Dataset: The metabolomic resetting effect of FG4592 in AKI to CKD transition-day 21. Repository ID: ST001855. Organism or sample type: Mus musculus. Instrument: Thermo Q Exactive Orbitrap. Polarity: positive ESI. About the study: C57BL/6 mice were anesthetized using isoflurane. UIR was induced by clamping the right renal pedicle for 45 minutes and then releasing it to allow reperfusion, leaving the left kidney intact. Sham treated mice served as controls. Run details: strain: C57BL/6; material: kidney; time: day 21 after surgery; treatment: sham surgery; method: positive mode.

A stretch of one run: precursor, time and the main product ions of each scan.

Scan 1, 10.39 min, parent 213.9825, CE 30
57.071 6
58.066 5
90.904 4
131.930 25
141.000 6
149.940 100
158.027 4
163.956 4
167.951 20
172.956 16
172.977 3
185.071 4

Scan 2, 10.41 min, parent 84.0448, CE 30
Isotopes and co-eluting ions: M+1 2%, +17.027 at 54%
55.055 1
56.050 19
57.034 1
84.045 100

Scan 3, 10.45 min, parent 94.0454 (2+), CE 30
53.039 14
59.522 8
67.055 8
68.527 10
71.030 100
71.530 16
80.035 75
80.535 12
81.034 8
82.538 33
91.055 34
91.543 13
92.058 9
105.045 11

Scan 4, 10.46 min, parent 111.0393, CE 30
55.055 16
68.050 9
69.071 60
72.938 3
77.999 4
83.061 4
87.004 100
88.005 12
89.002 3
94.012 6
96.010 26
97.010 19
98.008 4
99.014 3

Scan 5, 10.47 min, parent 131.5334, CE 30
69.071 3
84.045 3
85.048 8
86.097 100
87.004 28
88.005 14
89.002 4
90.055 2
96.010 7
97.010 22
98.008 6
106.015 3
113.964 5
115.964 3

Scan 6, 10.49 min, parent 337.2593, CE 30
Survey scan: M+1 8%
209.128 3
292.202 100
293.205 13

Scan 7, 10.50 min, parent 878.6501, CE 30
411.261 20
440.216 76
458.224 100
475.288 79
476.292 19
603.388 60
604.385 41
622.375 31
644.314 30
735.469 22
750.452 73
751.453 59
755.346 35
876.932 19

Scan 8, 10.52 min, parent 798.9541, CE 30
411.258 36
440.211 100
458.225 89
475.292 92
484.780 23
603.388 67
604.377 42
735.454 21
750.459 67
751.449 58
755.345 21
784.726 23
785.057 37
785.385 23

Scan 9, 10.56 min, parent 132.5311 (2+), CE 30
69.071 3
86.097 100
87.100 7
88.005 8
88.022 3
89.002 6
97.010 14
98.008 11
99.513 7
100.510 6
106.015 2
108.518 4
109.515 3

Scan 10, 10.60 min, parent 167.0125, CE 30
84.960 20
102.970 5
107.085 3
120.081 100
120.981 3
121.065 2
121.084 14
125.071 3
125.964 3
127.050 3
131.049 4
142.967 7
143.997 3
149.023 16

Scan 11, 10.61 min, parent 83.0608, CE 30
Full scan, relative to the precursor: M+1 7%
55.055 13
56.050 100
67.971 2
70.066 2
74.097 5
74.884 2
83.061 24

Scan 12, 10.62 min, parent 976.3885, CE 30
440.214 81
458.224 100
475.288 57
603.379 58
750.451 59
751.446 43
755.349 30
877.431 30
897.517 57
898.510 31
926.971 29
927.457 29
948.465 28
968.557 51

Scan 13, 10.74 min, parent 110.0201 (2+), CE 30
55.055 2
69.071 7
77.999 4
86.007 3
87.004 100
87.506 5
88.005 2
94.012 2
96.010 34
96.511 2
97.010 4
98.512 15
113.964 25
131.974 19

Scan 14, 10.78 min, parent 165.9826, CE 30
84.960 6
120.081 100
121.084 3
131.049 4
142.967 8
149.023 5
149.060 2

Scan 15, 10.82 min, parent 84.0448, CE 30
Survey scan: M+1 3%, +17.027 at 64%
55.055 1
56.050 20
57.034 1
84.045 100

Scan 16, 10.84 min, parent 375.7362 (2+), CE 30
73.029 35
80.055 30
87.045 18
89.060 100
92.674 8
93.037 16
102.068 37
116.075 18
119.053 7
124.081 18
133.086 59
145.068 8
177.112 9
361.165 78

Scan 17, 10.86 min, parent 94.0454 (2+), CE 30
53.039 17
54.035 8
59.522 11
67.055 7
68.527 12
71.030 100
71.530 12
72.028 8
80.035 66
80.536 12
82.538 25
91.055 37
91.543 12
105.045 12

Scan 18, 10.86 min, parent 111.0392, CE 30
55.055 13
68.050 8
69.070 48
72.938 2
77.999 4
83.061 3
83.086 3
87.004 100
88.005 12
94.012 4
96.010 23
97.010 16
98.007 4
99.014 4

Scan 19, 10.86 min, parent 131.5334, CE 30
69.070 3
84.045 3
85.048 7
86.097 100
87.004 26
88.005 17
89.002 4
96.010 5
97.010 28
98.008 8
106.015 3
111.020 3
113.964 4
115.964 3

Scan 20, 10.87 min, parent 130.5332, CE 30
84.045 100
84.081 5
85.048 5
87.004 34
88.005 5
96.010 12
97.010 9
106.015 2
113.964 6

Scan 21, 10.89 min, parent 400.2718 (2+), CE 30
71.086 4
79.574 4
80.055 5
87.044 5
87.081 17
89.060 100
92.675 5
102.068 12
129.055 4
131.107 6
133.086 51
147.065 4
177.112 19
396.010 4

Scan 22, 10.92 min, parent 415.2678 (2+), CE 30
65.652 7
73.029 9
80.055 28
87.044 12
89.060 100
102.068 15
116.074 14
119.086 9
124.080 9
133.086 82
145.068 7
177.113 21
318.284 7
401.341 7

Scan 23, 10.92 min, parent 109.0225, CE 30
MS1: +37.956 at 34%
77.999 4
86.007 9
87.004 100
94.012 3
95.012 2
96.010 26

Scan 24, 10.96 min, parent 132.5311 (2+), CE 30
69.071 3
86.097 100
87.100 7
88.005 12
88.022 3
89.002 9
97.010 17
98.008 15
99.512 10
100.510 9
106.015 2
108.518 4
109.515 4
111.020 2

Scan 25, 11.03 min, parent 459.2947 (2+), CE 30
80.055 30
87.045 12
89.060 94
102.068 15
124.081 31
133.086 100
146.094 8
155.099 16
168.106 7
177.112 27
270.577 7
292.351 7
417.240 13
762.171 8

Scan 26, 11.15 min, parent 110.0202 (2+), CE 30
55.055 3
69.070 7
77.999 3
86.007 3
87.004 100
87.506 5
88.005 3
94.012 3
96.010 33
96.511 2
97.010 5
98.512 14
113.964 25
131.974 19

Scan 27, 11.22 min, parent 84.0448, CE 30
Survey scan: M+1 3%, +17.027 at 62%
56.050 18
84.045 100

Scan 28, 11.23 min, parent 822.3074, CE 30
461.277 15
482.307 9
503.226 9
519.257 37
597.334 18
600.316 22
601.308 20
614.361 97
615.364 32
618.324 100
619.331 33
748.419 8
761.429 33
762.429 9

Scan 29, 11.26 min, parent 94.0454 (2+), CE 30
53.039 16
54.035 10
59.522 10
67.055 10
68.527 7
71.030 100
71.530 14
78.038 8
80.035 63
80.535 9
82.538 29
91.055 34
91.543 8
105.045 10

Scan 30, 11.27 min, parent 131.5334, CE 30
69.070 3
84.045 3
85.048 8
86.097 100
87.004 29
88.005 24
89.002 7
96.010 7
97.010 36
98.007 9
106.015 5
111.020 5
113.964 4
115.964 4
